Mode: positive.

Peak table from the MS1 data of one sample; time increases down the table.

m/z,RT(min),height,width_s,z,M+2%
218.151,2.92,8.0e3,27,-,-
237.002,2.92,5.0e3,2,-,-
592.644,2.92,3.6e3,2,-,-
592.971,2.92,3.2e3,2,3,-
471.759,2.92,3.6e3,3,-,-
471.011,2.93,1.4e4,2,2,-
408.740,2.93,6.8e3,3,-,-
627.678,2.93,5.4e3,3,3,-
304.211,2.93,4.1e3,2,-,-
630.350,2.93,3.9e3,3,-,-
359.230,2.93,3.2e3,3,-,-
471.259,2.93,1.4e4,2,-,-
483.761,2.93,7.8e3,2,2,-
798.428,2.93,3.7e3,2,2,-
236.070,2.93,3.4e3,15,-,-
285.162,2.94,8.6e3,2,-,-
253.085,2.94,6.9e3,2,-,-
301.074,2.94,3.2e3,25,-,-
400.243,2.94,5.9e3,2,3,-
126.990,2.94,5.1e3,7,-,-
362.209,2.94,3.6e3,2,-,-
345.900,2.95,8.8e3,3,-,-
346.150,2.95,6.8e3,2,-,-
598.776,2.95,4.2e3,2,-,-
442.534,2.95,3.5e3,2,-,-
671.809,2.95,1.8e4,2,2,-
460.861,2.95,9.9e3,2,3,-
273.955,2.95,5.8e3,2,-,-
654.561,2.95,4.9e3,3,2,-
654.311,2.96,3.5e3,3,2,-
158.028,2.97,2.4e4,31,-,-
441.761,2.97,1.1e4,2,-,-
441.508,2.97,9.9e3,2,2,-
272.936,2.97,8.5e3,4,-,-
588.678,2.97,6.4e3,2,-,-
589.007,2.97,3.3e3,2,3,-
569.315,2.97,8.6e3,2,-,-
257.975,2.97,5.1e3,3,-,-
255.010,2.97,3.2e3,14,-,-
564.358,2.98,1.5e4,2,1,-
360.212,2.98,4.4e3,2,-,-
374.230,2.98,7.5e3,2,-,-
498.020,2.98,6.4e3,2,-,-
497.770,2.98,5.9e3,2,2,-
621.648,2.98,5.3e3,2,3,-
437.254,2.99,9.7e3,3,2,-
611.972,2.99,5.1e3,3,3,-
459.483,3.00,1.1e4,2,2,-
459.228,3.00,1.1e4,2,2,-
436.750,3.00,5.7e3,2,-,-
185.115,3.00,5.1e3,13,-,-
524.778,3.01,6.2e3,2,-,-
331.095,3.01,1.7e4,3,-,-
316.055,3.02,2.0e4,2,-,-
318.877,3.02,1.3e4,2,-,-
273.955,3.02,1.0e4,4,-,-
188.917,3.02,9.9e3,2,-,-
231.907,3.02,8.3e3,38,-,-
100.112,3.02,6.3e3,2,-,-
77.038,3.02,6.1e3,1,-,-
167.013,3.02,1.9e4,106,-,-
299.083,3.02,1.4e4,2,-,-
495.608,3.02,8.1e3,2,3,-
342.238,3.02,3.5e3,3,-,-
473.769,3.03,3.2e3,3,2,-
472.769,3.03,2.1e4,3,2,-
494.754,3.03,5.7e3,2,2,-
463.736,3.03,4.4e3,2,2,-
328.166,3.03,4.2e3,3,3,-
226.105,3.04,2.3e4,2,-,-
151.058,3.04,2.2e4,2,2,-
301.107,3.04,1.6e4,2,1,-
608.382,3.04,9.1e3,2,-,-
242.069,3.04,8.6e3,2,-,-
260.080,3.04,8.4e3,2,-,-
445.185,3.04,6.7e3,2,-,-
372.028,3.04,6.6e3,2,-,-
907.469,3.04,5.8e3,2,2,-
613.333,3.04,5.7e3,2,-,-
617.969,3.04,4.6e3,2,-,-
130.544,3.04,3.7e3,2,-,-
288.075,3.04,3.6e3,4,-,-
211.076,3.04,3.2e3,3,-,-
488.269,3.04,3.2e3,2,-,-
142.554,3.04,3.2e3,3,-,-
160.064,3.04,3.2e3,2,-,-
186.112,3.04,1.5e4,2,-,-
204.123,3.04,1.4e4,2,1,-
605.327,3.04,7.9e3,2,3,-
223.096,3.04,7.2e3,2,-,-
463.978,3.04,4.7e3,2,-,-
454.265,3.04,3.7e3,2,-,-
454.010,3.04,3.6e3,2,2,-
310.056,3.04,3.3e3,2,-,-
203.121,3.06,3.6e3,3,-,-
394.180,3.06,9.6e3,2,-,-
540.041,3.06,7.7e3,2,-,-
539.789,3.06,6.2e3,2,2,-
961.372,3.07,4.0e3,1,-,-
502.775,3.07,3.7e3,2,2,-
961.770,3.07,3.6e3,2,-,-
961.577,3.08,4.0e3,3,-,-
205.015,3.08,3.8e3,2,-,-
334.975,3.08,3.2e3,3,-,-
627.329,3.09,6.9e3,3,3,-
471.001,3.09,4.7e3,3,-,-
380.720,3.09,3.7e3,2,2,-
344.253,3.09,7.8e3,2,-,-
652.411,3.09,6.5e3,2,-,-
218.977,3.09,4.9e3,3,-,-
387.237,3.09,4.3e3,2,2,-
326.066,3.09,3.8e3,3,-,-
336.165,3.10,9.3e3,2,1,-
539.300,3.10,3.7e3,2,3,-
634.852,3.10,9.2e3,2,2,-
757.886,3.10,6.5e3,1,2,-
388.935,3.10,5.0e3,2,-,-
257.975,3.10,4.7e3,3,-,-
527.807,3.10,4.2e3,2,2,-
389.186,3.10,3.3e3,2,-,-
319.133,3.10,3.3e3,3,-,-
436.220,3.11,4.2e3,2,-,-
593.824,3.11,3.9e3,2,2,-
486.586,3.11,3.8e3,2,-,-
518.244,3.11,3.7e3,2,3,-
730.058,3.11,3.3e3,2,3,-
243.206,3.11,1.8e4,2,-,-
120.081,3.11,1.6e4,2,1,-
548.051,3.11,1.1e4,2,-,-
547.803,3.11,9.4e3,2,2,-
273.955,3.11,5.5e3,4,-,-
230.076,3.11,3.6e3,2,-,-
166.086,3.11,3.5e3,3,-,-
548.554,3.11,3.4e3,2,-,-
506.270,3.12,8.8e3,2,2,-
273.951,3.12,5.2e3,9,-,-
489.732,3.12,3.7e3,2,-,-
506.520,3.12,6.0e3,2,2,-
151.035,3.12,5.5e3,6,-,-
552.305,3.12,5.3e3,2,2,-
255.945,3.13,1.3e4,33,-,-
158.961,3.13,5.8e3,49,-,-
169.045,3.13,4.4e3,32,-,-
273.166,3.14,1.8e4,4,1,-
545.259,3.14,1.2e4,2,1,-
357.214,3.14,3.8e3,2,2,-
545.007,3.14,1.1e4,2,2,-
713.423,3.14,6.7e3,2,-,-
403.595,3.14,6.2e3,2,3,-
604.888,3.14,5.1e3,2,2,-
696.433,3.14,3.5e3,3,-,-
217.107,3.15,8.5e3,2,-,-
726.336,3.15,5.4e3,2,3,-
299.149,3.15,4.8e3,2,-,-
545.753,3.15,4.4e3,2,-,-
217.104,3.15,8.3e3,3,-,-
291.112,3.15,5.1e3,6,-,-
126.997,3.15,5.1e3,3,-,-
173.080,3.15,4.7e3,3,-,-
534.950,3.15,3.2e3,2,3,-
559.341,3.16,1.6e4,2,1,-
460.257,3.16,4.2e3,2,-,-
711.026,3.16,3.5e3,1,-,-
394.193,3.16,3.3e3,2,-,-
184.002,3.17,1.6e4,246,-,-
100.112,3.17,4.5e3,2,-,-
399.351,3.17,4.2e3,2,-,-
521.803,3.19,1.2e4,2,2,-
665.359,3.19,3.4e3,2,2,-
238.109,3.19,2.4e4,3,-,-
147.536,3.19,2.0e4,2,-,-
260.090,3.19,1.6e4,2,-,-
159.045,3.19,1.6e4,2,-,-
138.531,3.19,1.5e4,2,-,-
317.080,3.19,1.4e4,2,1,-
335.090,3.19,8.6e3,2,1,-
276.055,3.19,5.0e3,2,-,-
322.059,3.19,4.9e3,2,-,-
166.087,3.19,4.6e3,2,-,-
103.054,3.19,4.5e3,2,-,-
406.010,3.19,4.0e3,2,-,-
294.064,3.19,3.8e3,2,-,-
204.034,3.19,3.8e3,2,-,-
176.038,3.19,3.3e3,2,-,-
441.304,3.21,6.2e3,3,1,-
89.507,3.21,3.8e3,45,-,-
271.114,3.22,5.4e3,2,-,-
652.667,3.22,4.7e3,2,3,-
188.068,3.22,7.5e3,4,-,-
653.341,3.22,3.9e3,3,-,-
576.323,3.23,1.1e4,2,2,-
576.070,3.23,8.4e3,2,2,-
654.338,3.23,3.5e3,3,3,-
272.936,3.24,8.5e3,8,-,-
323.829,3.24,4.4e3,2,-,-
466.270,3.24,2.4e4,2,2,-
279.092,3.24,7.4e3,3,-,-
273.955,3.24,5.3e3,4,-,-
195.963,3.25,3.4e3,8,-,-
347.088,3.26,2.0e4,2,1,-
203.063,3.26,1.2e4,4,-,-
258.133,3.26,3.8e3,3,-,-
132.081,3.26,3.7e3,3,-,-
115.960,3.26,3.2e3,66,-,-
733.393,3.26,3.1e3,2,-,-
676.677,3.27,6.7e3,2,-,-
231.113,3.27,4.8e3,2,-,-
130.066,3.27,4.4e3,1,-,-
483.941,3.27,3.9e3,1,-,-
501.527,3.27,5.8e3,3,-,-
218.151,3.28,6.7e3,12,-,-
501.521,3.28,4.9e3,2,-,-
553.529,3.28,4.8e3,3,-,-
501.273,3.28,4.5e3,2,-,-
666.629,3.28,3.7e3,2,-,-
279.219,3.28,3.4e3,2,-,-
553.781,3.28,4.6e3,3,2,-
149.045,3.28,3.5e3,2,-,-
554.039,3.28,3.2e3,3,-,-
316.053,3.29,3.3e3,36,-,-
257.975,3.30,4.9e3,15,-,-
315.077,3.30,4.1e3,2,-,-
299.109,3.30,1.7e4,2,1,-
471.942,3.30,5.3e3,2,3,-
384.428,3.30,3.5e3,2,-,-
748.878,3.31,2.3e4,2,2,-
512.237,3.31,9.0e3,2,3,-
406.652,3.31,3.5e3,2,2,-
273.955,3.31,5.0e3,9,-,-
767.849,3.31,3.1e3,2,2,-
744.961,3.32,9.1e3,3,-,-
909.832,3.32,8.4e3,4,3,-
575.990,3.32,6.1e3,2,3,-
557.317,3.32,5.8e3,2,-,-
909.944,3.32,9.2e3,4,-,-
168.022,3.32,3.8e3,3,-,-
869.817,3.32,3.6e3,3,-,-
869.615,3.32,3.4e3,2,-,-
452.937,3.32,3.2e3,2,-,-
819.052,3.33,1.5e4,4,-,-
264.075,3.33,1.3e4,3,-,-
231.107,3.33,8.9e3,3,-,-
169.141,3.33,8.3e3,3,-,-
145.018,3.33,7.8e3,2,-,-
743.395,3.33,6.1e3,2,3,-
121.559,3.33,3.6e3,2,-,-
910.391,3.33,3.6e3,3,-,-
331.038,3.33,3.4e3,2,-,-
101.044,3.33,6.6e3,2,-,-
769.428,3.33,6.5e3,5,-,-
651.059,3.33,3.5e3,2,-,-
769.155,3.34,8.8e3,4,-,-
598.316,3.34,6.1e3,2,2,-
819.455,3.34,5.7e3,3,-,-
603.284,3.34,4.9e3,2,3,-
240.150,3.35,2.3e4,2,1,-
705.147,3.35,6.2e3,3,-,-
939.851,3.35,4.0e3,3,-,-
846.272,3.35,5.2e3,4,-,-
832.794,3.35,4.2e3,2,-,-
536.282,3.36,8.8e3,3,2,-
243.088,3.36,8.5e3,2,-,-
846.070,3.36,7.3e3,2,-,-
630.346,3.36,3.8e3,2,-,-
940.295,3.36,3.2e3,5,-,-
630.594,3.37,3.9e3,2,2,-
566.805,3.37,3.3e3,2,-,-
628.595,3.37,3.2e3,2,3,-
942.394,3.37,1.0e4,2,2,-
257.138,3.37,6.1e3,3,-,-
641.582,3.37,6.0e3,2,3,-
939.735,3.37,3.5e3,4,3,-
282.903,3.37,3.3e3,5,-,-
944.870,3.38,4.3e3,2,3,-
324.178,3.38,3.2e3,1,-,-
709.157,3.38,2.3e4,2,2,-
708.901,3.38,1.5e4,2,2,-
279.092,3.38,9.1e3,13,-,-
272.936,3.38,8.1e3,4,-,-
718.639,3.38,7.0e3,2,2,-
575.117,3.38,6.7e3,2,-,-
575.315,3.38,4.7e3,2,-,-
718.388,3.38,4.6e3,2,2,-
589.524,3.39,2.2e4,3,-,-
589.124,3.39,1.9e4,2,1,-
736.152,3.39,1.7e4,3,2,-
968.545,3.39,1.6e4,3,3,-
589.728,3.39,1.3e4,3,-,-
732.661,3.39,9.4e3,2,-,-
745.888,3.39,7.6e3,2,2,-
589.924,3.39,6.5e3,3,-,-
732.160,3.39,5.5e3,2,-,-
741.896,3.39,5.4e3,3,-,-
586.127,3.39,4.8e3,3,-,-
581.735,3.39,4.7e3,3,-,-
742.146,3.39,4.6e3,2,-,-
586.327,3.39,4.6e3,2,-,-
976.206,3.39,4.6e3,3,3,-
655.956,3.39,4.1e3,2,-,-
341.131,3.39,3.6e3,2,-,-
732.407,3.39,1.0e4,3,2,-
981.192,3.39,6.3e3,2,3,-
743.399,3.39,5.9e3,3,2,-
746.135,3.39,5.7e3,3,-,-
596.911,3.39,5.0e3,2,-,-
491.274,3.39,4.8e3,3,3,-
716.408,3.39,4.7e3,2,-,-
922.617,3.39,4.0e3,3,-,-
922.729,3.39,3.8e3,3,-,-
742.383,3.39,3.8e3,2,-,-
597.117,3.39,3.6e3,2,-,-
656.155,3.39,3.5e3,2,-,-
274.202,3.39,3.5e3,2,-,-
819.688,3.39,3.5e3,2,-,-
581.936,3.39,3.4e3,2,-,-
733.915,3.40,2.3e4,2,2,-
733.666,3.40,1.4e4,2,2,-
568.055,3.40,8.7e3,2,-,-
749.917,3.40,7.5e3,2,1,-
755.150,3.40,6.4e3,3,-,-
830.356,3.40,6.4e3,4,-,-
594.927,3.40,6.3e3,3,-,-
919.856,3.40,5.6e3,3,3,-
743.657,3.40,5.6e3,2,-,-
716.154,3.40,5.6e3,2,2,-
595.127,3.40,5.5e3,2,-,-
922.508,3.40,3.9e3,4,-,-
977.874,3.40,3.6e3,3,3,-
922.742,3.40,3.3e3,3,-,-
754.666,3.41,2.1e4,2,-,-
722.665,3.41,9.6e3,2,-,-
999.882,3.41,7.7e3,2,-,-
993.555,3.41,7.7e3,3,-,-
567.809,3.41,7.5e3,2,2,-
759.656,3.41,7.5e3,3,2,-
611.117,3.41,7.4e3,2,-,-
759.905,3.41,6.7e3,3,1,-
722.159,3.41,6.2e3,2,1,-
763.400,3.41,6.2e3,3,2,-
611.320,3.41,6.0e3,2,-,-
596.148,3.41,5.3e3,3,-,-
830.454,3.41,5.2e3,4,-,-
502.943,3.41,5.0e3,2,3,-
999.560,3.41,5.0e3,3,-,-
830.561,3.41,4.4e3,3,-,-
595.737,3.41,4.3e3,2,-,-
876.022,3.41,4.0e3,2,2,-
611.518,3.41,3.8e3,2,-,-
977.891,3.41,3.2e3,3,1,-
811.801,3.41,3.2e3,3,3,-
603.936,3.41,2.2e4,2,-,-
992.228,3.41,2.1e4,2,3,-
584.353,3.41,1.7e4,2,3,-
750.413,3.41,1.4e4,2,-,-
750.166,3.41,1.4e4,2,2,-
604.137,3.41,1.1e4,3,-,-
722.410,3.41,1.1e4,2,2,-
763.644,3.41,1.0e4,3,2,-
595.946,3.41,7.9e3,2,-,-
503.116,3.41,7.5e3,2,3,-
600.333,3.41,6.8e3,2,-,-
600.537,3.41,6.2e3,2,-,-
600.734,3.41,4.5e3,2,-,-
759.396,3.41,4.4e3,4,1,-
991.189,3.41,4.2e3,4,-,-
600.131,3.41,3.4e3,2,-,-
922.395,3.41,3.2e3,3,-,-
751.673,3.42,2.4e4,2,2,-
751.421,3.42,1.7e4,3,2,-
545.451,3.42,1.0e4,3,-,-
761.157,3.42,7.7e3,2,2,-
604.130,3.42,7.3e3,3,-,-
388.194,3.42,4.6e3,2,-,-
625.925,3.42,4.2e3,2,-,-
626.125,3.42,4.1e3,3,-,-
609.532,3.42,3.9e3,2,-,-
991.442,3.42,3.2e3,4,-,-
626.324,3.42,3.2e3,3,-,-
817.167,3.42,3.1e3,2,-,-
654.143,3.42,1.9e4,2,-,-
654.342,3.42,1.7e4,2,-,-
545.289,3.42,1.2e4,2,3,-
654.542,3.42,1.1e4,3,-,-
761.409,3.42,6.1e3,3,-,-
817.432,3.42,5.5e3,1,2,-
608.933,3.42,4.1e3,3,-,-
203.063,3.43,1.6e4,3,1,-
609.332,3.43,6.6e3,2,-,-
545.125,3.43,6.1e3,2,2,-
654.744,3.43,5.6e3,2,-,-
817.674,3.43,5.1e3,2,-,-
805.585,3.43,9.6e3,2,-,-
805.789,3.43,7.1e3,2,-,-
678.690,3.43,5.3e3,2,-,-
804.985,3.43,5.1e3,2,1,-
678.529,3.43,4.8e3,3,3,-
301.074,3.43,3.6e3,68,-,-
805.187,3.44,1.0e4,2,1,-
678.365,3.44,3.5e3,3,2,-
256.954,3.44,3.3e3,4,-,-
